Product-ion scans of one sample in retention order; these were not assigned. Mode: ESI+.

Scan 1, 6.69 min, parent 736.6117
-----
736.611 ... 100%
734.597 ... 4%
733.581 ... 2%
599.497 ... 2%
575.506 ... 3%
566.353 ... 2%
565.349 ... 3%
549.483 ... 3%
499.377 ... 7%
498.377 ... 13%
480.370 ... 4%
476.373 ... 2%
475.377 ... 11%
474.374 ... 37%
473.224 ... 2%
457.369 ... 1%
456.362 ... 5%
301.204 ... 4%
237.139 ... 3%
236.133 ... 14%
185.058 ... 2%
184.053 ... 5%
-----

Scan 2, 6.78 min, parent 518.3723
-----
474.318 ... 10%
473.314 ... 17%
418.253 ... 12%
417.248 ... 43%
362.187 ... 26%
361.184 ... 100%
306.120 ... 4%
305.118 ... 27%
-----

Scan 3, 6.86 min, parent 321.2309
-----
321.234 ... 27%
319.291 ... 4%
265.167 ... 9%
180.128 ... 8%
179.124 ... 100%
167.124 ... 4%
135.054 ... 5%
123.056 ... 31%
-----

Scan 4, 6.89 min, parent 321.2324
-----
321.234 ... 22%
319.183 ... 5%
265.167 ... 17%
191.157 ... 5%
180.125 ... 16%
179.123 ... 100%
177.104 ... 5%
161.109 ... 4%
124.059 ... 4%
123.059 ... 9%
109.075 ... 5%
109.037 ... 7%
-----

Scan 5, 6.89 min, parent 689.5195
-----
689.522 ... 100%
687.458 ... 5%
687.267 ... 7%
686.447 ... 11%
669.251 ... 5%
643.263 ... 7%
585.317 ... 6%
576.515 ... 6%
575.499 ... 9%
573.483 ... 7%
550.481 ... 6%
549.484 ... 13%
518.337 ... 5%
503.341 ... 6%
123.091 ... 7%
120.943 ... 5%
89.030 ... 5%
-----

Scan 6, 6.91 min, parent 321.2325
-----
321.233 ... 32%
265.170 ... 10%
193.141 ... 6%
180.127 ... 7%
179.123 ... 100%
123.056 ... 25%
109.039 ... 10%
-----

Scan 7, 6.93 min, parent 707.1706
-----
707.171 ... 100%
705.505 ... 3%
664.456 ... 2%
622.021 ... 1%
613.482 ... 2%
587.332 ... 2%
551.328 ... 2%
541.317 ... 1%
520.352 ... 2%
519.337 ... 2%
501.328 ... 2%
475.378 ... 3%
474.374 ... 12%
472.353 ... 4%
467.364 ... 2%
456.361 ... 3%
454.348 ... 3%
437.186 ... 2%
357.060 ... 4%
356.066 ... 2%
355.064 ... 3%
301.048 ... 2%
236.135 ... 4%
225.043 ... 2%
224.050 ... 2%
207.012 ... 1%
150.027 ... 1%
86.068 ... 2%
-----

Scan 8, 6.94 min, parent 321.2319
-----
321.231 ... 17%
265.166 ... 5%
180.126 ... 8%
179.124 ... 100%
135.057 ... 6%
123.055 ... 16%
-----

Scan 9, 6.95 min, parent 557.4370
-----
557.436 ... 100%
555.433 ... 5%
555.384 ... 8%
313.148 ... 5%
245.135 ... 6%
123.055 ... 5%
105.042 ... 5%
-----

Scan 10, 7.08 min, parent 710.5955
-----
710.599 ... 100%
708.490 ... 6%
708.172 ... 8%
707.524 ... 7%
707.171 ... 3%
663.459 ... 4%
614.480 ... 4%
613.482 ... 4%
607.392 ... 4%
600.502 ... 5%
599.499 ... 9%
575.507 ... 12%
552.334 ... 3%
551.331 ... 5%
549.493 ... 3%
549.352 ... 3%
475.378 ... 17%
474.375 ... 32%
473.362 ... 8%
472.360 ... 15%
393.194 ... 3%
377.262 ... 3%
337.262 ... 4%
295.100 ... 3%
277.202 ... 5%
236.134 ... 9%
135.093 ... 6%
123.092 ... 3%
-----

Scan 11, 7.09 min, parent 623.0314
-----
623.031 ... 100%
558.014 ... 27%
541.002 ... 10%
540.002 ... 95%
477.985 ... 38%
475.991 ... 19%
457.977 ... 6%
455.979 ... 16%
415.965 ... 18%
413.970 ... 13%
393.963 ... 26%
353.944 ... 6%
351.951 ... 7%
333.942 ... 5%
331.945 ... 10%
311.938 ... 4%
289.932 ... 7%
287.932 ... 5%
269.924 ... 5%
125.968 ... 4%
-----

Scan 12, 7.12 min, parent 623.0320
-----
623.032 ... 87%
558.017 ... 29%
541.009 ... 7%
540.004 ... 100%
477.985 ... 33%
475.988 ... 18%
455.984 ... 16%
415.968 ... 13%
413.972 ... 12%
393.963 ... 23%
373.958 ... 6%
353.944 ... 6%
351.954 ... 5%
333.939 ... 5%
331.941 ... 11%
290.915 ... 5%
289.932 ... 5%
125.967 ... 5%
-----

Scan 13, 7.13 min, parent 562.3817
-----
560.517 ... 29%
560.467 ... 7%
560.403 ... 4%
559.514 ... 54%
559.376 ... 10%
515.316 ... 10%
500.275 ... 5%
499.277 ... 7%
310.297 ... 22%
309.322 ... 4%
299.296 ... 9%
283.274 ... 7%
282.266 ... 23%
281.285 ... 5%
237.094 ... 4%
207.081 ... 5%
184.871 ... 8%
124.014 ... 5%
88.083 ... 11%
87.073 ... 5%
86.067 ... 100%
-----

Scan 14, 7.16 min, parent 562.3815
-----
560.520 ... 27%
559.513 ... 48%
559.376 ... 7%
515.306 ... 5%
327.326 ... 6%
310.301 ... 26%
282.266 ... 27%
281.288 ... 6%
184.963 ... 4%
88.084 ... 9%
87.073 ... 5%
86.067 ... 100%
-----

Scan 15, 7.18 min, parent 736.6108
-----
736.612 ... 100%
734.565 ... 2%
733.539 ... 3%
635.467 ... 2%
577.511 ... 2%
576.493 ... 2%
575.507 ... 3%
566.345 ... 2%
565.349 ... 5%
499.378 ... 6%
498.375 ... 16%
480.362 ... 4%
476.380 ... 2%
475.380 ... 15%
474.375 ... 38%
457.364 ... 2%
456.368 ... 5%
236.134 ... 12%
184.054 ... 2%
163.987 ... 3%
144.081 ... 3%
-----

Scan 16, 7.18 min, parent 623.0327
-----
623.032 ... 100%
558.018 ... 34%
541.006 ... 7%
540.003 ... 91%
477.984 ... 35%
475.987 ... 16%
455.984 ... 14%
415.965 ... 11%
413.971 ... 12%
395.962 ... 5%
393.963 ... 18%
351.950 ... 8%
333.941 ... 5%
331.942 ... 11%
329.947 ... 4%
289.930 ... 5%
287.937 ... 5%
-----

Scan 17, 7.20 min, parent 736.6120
-----
736.611 ... 100%
733.550 ... 3%
635.464 ... 2%
601.519 ... 2%
597.487 ... 2%
577.516 ... 2%
576.504 ... 3%
575.503 ... 2%
565.350 ... 5%
500.383 ... 2%
499.381 ... 4%
498.377 ... 14%
481.363 ... 2%
480.368 ... 5%
476.380 ... 2%
475.380 ... 11%
474.376 ... 37%
457.374 ... 2%
456.363 ... 6%
236.133 ... 9%
184.055 ... 2%
163.986 ... 5%
144.079 ... 2%
-----

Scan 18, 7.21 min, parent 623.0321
-----
623.032 ... 100%
558.015 ... 29%
541.004 ... 9%
540.004 ... 79%
477.986 ... 29%
475.991 ... 17%
457.979 ... 5%
455.981 ... 16%
415.966 ... 14%
413.969 ... 14%
393.965 ... 15%
351.952 ... 10%
331.945 ... 14%
289.931 ... 6%
-----

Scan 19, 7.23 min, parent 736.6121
-----
736.612 ... 100%
734.556 ... 2%
733.544 ... 3%
635.459 ... 2%
597.484 ... 2%
575.499 ... 3%
566.348 ... 5%
565.347 ... 3%
549.486 ... 2%
499.378 ... 5%
498.376 ... 17%
480.368 ... 4%
476.381 ... 2%
475.380 ... 11%
474.376 ... 43%
457.367 ... 3%
456.363 ... 6%
236.134 ... 20%
184.053 ... 2%
163.988 ... 5%
-----

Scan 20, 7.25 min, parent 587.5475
-----
587.549 ... 100%
585.492 ... 2%
558.020 ... 4%
527.316 ... 2%
522.364 ... 2%
521.359 ... 2%
520.344 ... 10%
519.338 ... 23%
517.332 ... 5%
504.378 ... 2%
503.335 ... 2%
501.318 ... 3%
176.045 ... 2%
171.039 ... 2%
123.023 ... 2%
-----

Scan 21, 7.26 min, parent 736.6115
-----
736.611 ... 100%
733.556 ... 2%
599.498 ... 2%
597.490 ... 3%
576.504 ... 2%
575.495 ... 3%
566.353 ... 3%
565.348 ... 4%
499.381 ... 5%
498.375 ... 16%
480.364 ... 6%
476.384 ... 2%
475.376 ... 10%
474.375 ... 39%
461.199 ... 2%
457.367 ... 2%
456.363 ... 7%
236.133 ... 12%
184.056 ... 2%
163.988 ... 2%
144.076 ... 2%
120.941 ... 2%
-----

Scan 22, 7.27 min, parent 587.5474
-----
587.548 ... 100%
585.538 ... 1%
585.472 ... 2%
585.338 ... 1%
558.004 ... 2%
521.353 ... 3%
520.341 ... 10%
519.339 ... 25%
517.328 ... 1%
503.362 ... 1%
501.331 ... 3%
459.316 ... 2%
184.870 ... 2%
179.124 ... 1%
146.890 ... 1%
137.075 ... 1%
123.016 ... 1%
-----

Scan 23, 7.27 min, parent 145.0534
-----
145.054 ... 17%
129.026 ... 11%
128.025 ... 100%
121.941 ... 5%
101.014 ... 13%
70.034 ... 4%
64.895 ... 7%
62.898 ... 7%
-----

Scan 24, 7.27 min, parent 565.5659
-----
328.335 ... 6%
327.328 ... 23%
311.302 ... 33%
310.300 ... 94%
309.316 ... 28%
300.298 ... 6%
299.293 ... 24%
283.272 ... 24%
282.267 ... 100%
281.283 ... 16%
176.043 ... 4%
86.067 ... 5%
-----

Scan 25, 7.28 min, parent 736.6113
-----
736.611 ... 100%
733.548 ... 3%
599.499 ... 2%
597.484 ... 2%
575.505 ... 3%
566.356 ... 2%
565.350 ... 4%
500.387 ... 2%
499.377 ... 3%
498.376 ... 14%
480.371 ... 3%
476.383 ... 2%
475.380 ... 8%
474.376 ... 40%
456.365 ... 7%
299.048 ... 2%
237.137 ... 2%
236.134 ... 16%
163.987 ... 4%
-----

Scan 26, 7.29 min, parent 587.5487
-----
587.547 ... 100%
585.503 ... 1%
558.025 ... 1%
521.345 ... 3%
520.343 ... 5%
519.337 ... 15%
517.358 ... 1%
517.304 ... 1%
501.325 ... 1%
223.074 ... 1%
203.012 ... 1%
67.022 ... 1%
-----

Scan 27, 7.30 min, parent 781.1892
-----
781.191 ... 100%
779.513 ... 4%
778.566 ... 3%
777.574 ... 3%
722.496 ... 2%
721.478 ... 6%
661.487 ... 2%
598.490 ... 2%
597.483 ... 4%
575.510 ... 4%
547.334 ... 2%
359.020 ... 2%
358.056 ... 2%
357.057 ... 3%
356.062 ... 2%
355.059 ... 3%
299.047 ... 3%
284.997 ... 2%
226.027 ... 2%
223.048 ... 2%
207.983 ... 4%
184.053 ... 16%
146.957 ... 4%
122.071 ... 2%
105.044 ... 2%
-----

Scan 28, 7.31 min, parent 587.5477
-----
587.548 ... 100%
585.501 ... 1%
558.014 ... 1%
522.361 ... 1%
521.352 ... 2%
520.342 ... 3%
519.342 ... 10%
517.321 ... 1%
501.323 ... 2%
215.124 ... 1%
200.962 ... 1%
184.961 ... 1%
183.044 ... 1%
181.066 ... 1%
176.046 ... 1%
-----

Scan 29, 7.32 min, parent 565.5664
-----
565.559 ... 6%
327.327 ... 25%
311.302 ... 23%
310.300 ... 100%
309.314 ... 16%
300.298 ... 6%
299.295 ... 18%
283.270 ... 16%
282.267 ... 88%
281.282 ... 20%
-----

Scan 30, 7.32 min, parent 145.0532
-----
145.052 ... 15%
129.020 ... 23%
128.025 ... 100%
121.943 ... 5%
101.014 ... 5%
62.897 ... 5%
-----

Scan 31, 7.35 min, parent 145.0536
-----
145.052 ... 30%
130.014 ... 8%
129.026 ... 16%
128.025 ... 100%
121.940 ... 13%
113.002 ... 11%
103.929 ... 4%
62.899 ... 8%
-----

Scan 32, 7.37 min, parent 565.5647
-----
565.563 ... 8%
328.332 ... 6%
327.326 ... 19%
311.303 ... 19%
310.299 ... 100%
309.315 ... 18%
300.299 ... 4%
299.293 ... 22%
283.271 ... 18%
282.267 ... 98%
281.283 ... 22%
-----

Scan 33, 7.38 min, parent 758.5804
-----
758.591 ... 16%
684.560 ... 8%
672.522 ... 8%
671.523 ... 20%
601.517 ... 7%
600.511 ... 12%
599.499 ... 23%
587.326 ... 9%
576.515 ... 7%
575.498 ... 11%
519.334 ... 9%
263.220 ... 5%
185.057 ... 8%
184.054 ... 100%
-----

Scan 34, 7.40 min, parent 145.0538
-----
145.052 ... 23%
129.026 ... 17%
128.025 ... 100%
121.940 ... 9%
103.929 ... 6%
64.895 ... 5%
62.898 ... 8%
-----

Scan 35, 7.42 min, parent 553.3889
-----
553.389 ... 48%
551.634 ... 38%
551.357 ... 87%
550.625 ... 72%
314.173 ... 26%
313.169 ... 100%
231.114 ... 5%
221.106 ... 8%
218.064 ... 12%
184.962 ... 5%
162.984 ... 9%
132.077 ... 6%
122.074 ... 9%
106.045 ... 7%
86.068 ... 9%
-----

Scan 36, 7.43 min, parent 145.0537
-----
145.052 ... 15%
129.025 ... 30%
128.025 ... 100%
123.940 ... 9%
121.943 ... 12%
62.898 ... 10%
-----

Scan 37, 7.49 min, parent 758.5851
-----
758.592 ... 27%
672.524 ... 14%
671.524 ... 30%
601.509 ... 7%
600.500 ... 8%
599.504 ... 25%
589.350 ... 5%
588.331 ... 5%
587.334 ... 13%
576.505 ... 5%
575.508 ... 10%
519.342 ... 9%
500.400 ... 5%
337.264 ... 6%
263.224 ... 6%
236.135 ... 4%
185.058 ... 13%
184.054 ... 100%
-----

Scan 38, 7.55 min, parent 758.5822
-----
758.589 ... 21%
684.560 ... 7%
672.535 ... 13%
671.522 ... 30%
601.520 ... 5%
600.508 ... 5%
599.513 ... 8%
588.334 ... 5%
587.329 ... 11%
520.344 ... 6%
519.339 ... 8%
498.383 ... 5%
245.214 ... 5%
185.057 ... 8%
184.054 ... 100%
-----

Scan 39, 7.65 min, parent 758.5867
-----
758.585 ... 27%
684.552 ... 11%
672.523 ... 17%
671.525 ... 24%
600.506 ... 5%
599.508 ... 16%
588.339 ... 7%
587.328 ... 10%
575.505 ... 6%
519.335 ... 11%
500.384 ... 5%
346.961 ... 4%
185.056 ... 5%
184.055 ... 100%
-----

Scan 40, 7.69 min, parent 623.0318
-----
623.031 ... 100%
620.438 ... 5%
558.014 ... 31%
541.004 ... 14%
540.004 ... 89%
477.986 ... 44%
475.989 ... 19%
457.978 ... 6%
455.986 ... 23%
415.966 ... 14%
413.976 ... 12%
411.983 ... 4%
395.958 ... 4%
393.963 ... 16%
373.955 ... 6%
353.946 ... 5%
351.952 ... 6%
349.957 ... 4%
331.944 ... 12%
311.939 ... 6%
289.933 ... 5%
269.921 ... 4%
-----

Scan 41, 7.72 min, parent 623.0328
-----
623.031 ... 100%
619.436 ... 5%
602.025 ... 5%
558.015 ... 27%
542.019 ... 5%
541.004 ... 9%
540.004 ... 96%
519.340 ... 5%
495.987 ... 4%
478.981 ... 5%
477.984 ... 43%
475.987 ... 28%
457.980 ... 6%
455.983 ... 22%
415.965 ... 12%
413.967 ... 14%
395.955 ... 7%
393.962 ... 27%
391.968 ... 6%
353.944 ... 6%
351.952 ... 12%
333.940 ... 11%
331.941 ... 12%
311.933 ... 8%
289.931 ... 6%
274.917 ... 7%
-----

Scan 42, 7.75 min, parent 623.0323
-----
623.032 ... 100%
559.018 ... 6%
558.014 ... 37%
541.002 ... 17%
540.004 ... 82%
477.985 ... 34%
475.986 ... 13%
457.971 ... 6%
455.981 ... 22%
415.963 ... 11%
413.968 ... 10%
394.961 ... 4%
393.962 ... 25%
373.960 ... 6%
353.948 ... 7%
351.954 ... 10%
333.940 ... 6%
331.946 ... 9%
309.936 ... 4%
291.926 ... 5%
274.916 ... 5%
269.923 ... 7%
267.925 ... 5%
-----

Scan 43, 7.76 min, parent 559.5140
-----
559.514 ... 100%
557.432 ... 23%
557.326 ... 6%
339.171 ... 4%
227.111 ... 7%
145.057 ... 4%
107.942 ... 4%
86.067 ... 4%
80.917 ... 5%
-----

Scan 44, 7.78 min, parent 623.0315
-----
623.031 ... 100%
621.416 ... 4%
558.015 ... 21%
541.001 ... 14%
540.002 ... 82%
519.336 ... 5%
477.981 ... 29%
475.987 ... 11%
457.982 ... 7%
456.989 ... 4%
455.983 ... 14%
415.962 ... 7%
413.971 ... 9%
395.954 ... 6%
393.962 ... 15%
371.960 ... 5%
353.952 ... 9%
351.954 ... 6%
349.957 ... 5%
331.944 ... 9%
291.928 ... 5%
289.928 ... 5%
282.267 ... 4%
269.925 ... 5%
195.080 ... 4%
184.965 ... 6%
-----

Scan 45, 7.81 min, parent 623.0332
-----
623.031 ... 90%
558.013 ... 39%
541.005 ... 7%
540.002 ... 100%
496.000 ... 5%
477.984 ... 35%
475.990 ... 17%
457.975 ... 7%
455.983 ... 8%
415.963 ... 14%
413.972 ... 11%
411.970 ... 5%
394.950 ... 4%
393.966 ... 22%
353.943 ... 4%
351.945 ... 6%
333.937 ... 6%
331.948 ... 8%
329.944 ... 5%
290.919 ... 5%
289.931 ... 8%
-----

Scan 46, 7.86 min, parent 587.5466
-----
587.548 ... 100%
521.349 ... 11%
520.342 ... 17%
519.341 ... 37%
518.319 ... 2%
517.326 ... 8%
501.327 ... 7%
184.959 ... 6%
184.867 ... 4%
181.069 ... 4%
162.975 ... 4%
-----

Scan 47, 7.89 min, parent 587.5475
-----
587.549 ... 100%
585.509 ... 4%
585.301 ... 3%
522.347 ... 2%
521.349 ... 5%
520.340 ... 13%
519.340 ... 40%
518.325 ... 5%
517.330 ... 7%
501.321 ... 6%
351.156 ... 2%
295.087 ... 2%
-----

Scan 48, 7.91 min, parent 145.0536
-----
145.053 ... 10%
131.936 ... 5%
129.024 ... 12%
128.025 ... 100%
121.940 ... 16%
117.034 ... 5%
101.012 ... 6%
70.034 ... 5%
64.896 ... 10%
62.899 ... 9%
-----

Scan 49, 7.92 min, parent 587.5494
-----
587.548 ... 100%
585.442 ... 2%
585.322 ... 3%
522.359 ... 3%
521.350 ... 9%
520.339 ... 17%
519.341 ... 41%
517.321 ... 4%
501.324 ... 6%
499.316 ... 2%
489.265 ... 2%
435.186 ... 2%
339.137 ... 2%
241.014 ... 2%
184.961 ... 7%
162.029 ... 3%
-----

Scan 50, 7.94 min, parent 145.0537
-----
145.054 ... 25%
131.937 ... 14%
129.024 ... 25%
128.026 ... 100%
121.944 ... 11%
116.945 ... 6%
101.012 ... 7%
70.033 ... 6%
62.899 ... 30%
-----

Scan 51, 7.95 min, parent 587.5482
-----
587.548 ... 100%
585.489 ... 3%
521.356 ... 8%
520.342 ... 19%
519.341 ... 51%
517.324 ... 4%
502.331 ... 5%
501.330 ... 6%
499.328 ... 3%
459.327 ... 4%
365.052 ... 3%
206.022 ... 3%
184.955 ... 3%
184.868 ... 4%
176.046 ... 4%
176.010 ... 4%
164.997 ... 3%
164.061 ... 3%
132.960 ... 3%
-----

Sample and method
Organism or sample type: Fomitopsis maunceae
Acquired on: impact HD
Setting: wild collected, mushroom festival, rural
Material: mushroom fruiting body tissue
Extract: methanol
Data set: Mount Pisgah Mushrooms 2019 Samples
MassIVE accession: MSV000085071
